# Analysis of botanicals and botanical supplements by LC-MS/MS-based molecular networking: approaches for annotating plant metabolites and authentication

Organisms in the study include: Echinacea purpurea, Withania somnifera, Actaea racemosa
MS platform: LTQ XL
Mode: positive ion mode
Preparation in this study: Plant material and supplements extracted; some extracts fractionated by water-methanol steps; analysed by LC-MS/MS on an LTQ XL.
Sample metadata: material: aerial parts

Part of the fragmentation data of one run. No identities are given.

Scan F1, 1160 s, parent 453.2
# m/e,Height
435.2,85
417.3,65
412.0,7
399.3,32
395.3,15
393.1,20
379.3,7
299.1,7
291.3,9
281.2,10
263.1,100
245.2,16
233.0,7
209.0,7

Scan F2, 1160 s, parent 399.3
# m/e,Height
381.2,25
371.4,5
363.2,4
353.2,3
325.1,4
289.2,13
273.2,4
271.2,10
263.1,3
261.3,3
246.2,6
245.0,100
231.1,5
230.0,6

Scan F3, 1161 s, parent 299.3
# m/e,Height
283.3,9
282.3,76
281.1,100
268.3,69
263.0,17
257.1,12
256.3,8
253.2,12
240.8,17
239.0,20
238.0,23
235.1,11
225.2,14
98.9,18

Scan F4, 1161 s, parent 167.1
# m/e,Height
167.0,4
149.0,100
146.4,6
139.0,52
125.9,22
124.9,40
123.0,36
121.0,53
110.9,20
108.8,28
106.9,32
95.0,8
92.9,3
83.0,4

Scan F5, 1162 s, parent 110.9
# m/e,Height
110.8,20
99.3,15
92.9,15
90.2,100
82.8,22
68.9,29
54.8,3

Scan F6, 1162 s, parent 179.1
# m/e,Height
179.0,7
161.0,68
151.0,17
137.9,25
136.9,100
135.0,7
133.0,8
123.0,8
121.0,16
119.0,8
109.0,8
106.8,6
94.9,7

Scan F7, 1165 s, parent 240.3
# m/e,Height
240.1,93
222.1,27
212.0,20
199.0,25
194.1,13
193.2,10
183.2,70
182.5,21
164.8,16
122.9,22
109.0,100
94.9,90
82.9,19
80.9,26

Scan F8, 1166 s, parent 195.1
# m/e,Height
176.9,100
167.0,33
159.1,12
153.9,10
152.9,31
151.1,21
148.9,68
138.9,40
136.9,39
135.0,29
125.0,13
121.0,12
110.9,10
108.9,33

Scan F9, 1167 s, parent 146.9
# m/e,Height
146.9,15
131.8,2
128.9,9
126.6,5
118.9,86
105.8,100
104.9,19
90.9,3

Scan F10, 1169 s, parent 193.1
# m/e,Height
193.0,4
175.0,100
165.0,24
151.7,11
150.9,45
147.0,28
137.0,20
135.0,27
132.9,12
122.9,15
121.0,4
119.0,7
109.0,9
106.9,10

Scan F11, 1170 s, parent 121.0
# m/e,Height
121.0,55
105.0,43
93.0,100
78.9,17

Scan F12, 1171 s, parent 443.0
# m/e,Height
425.3,100
424.3,29
423.0,19
401.8,51
396.5,34
385.2,44
383.3,24
379.2,22
369.1,52
353.0,23
282.9,17
255.1,29
240.2,21
213.2,23
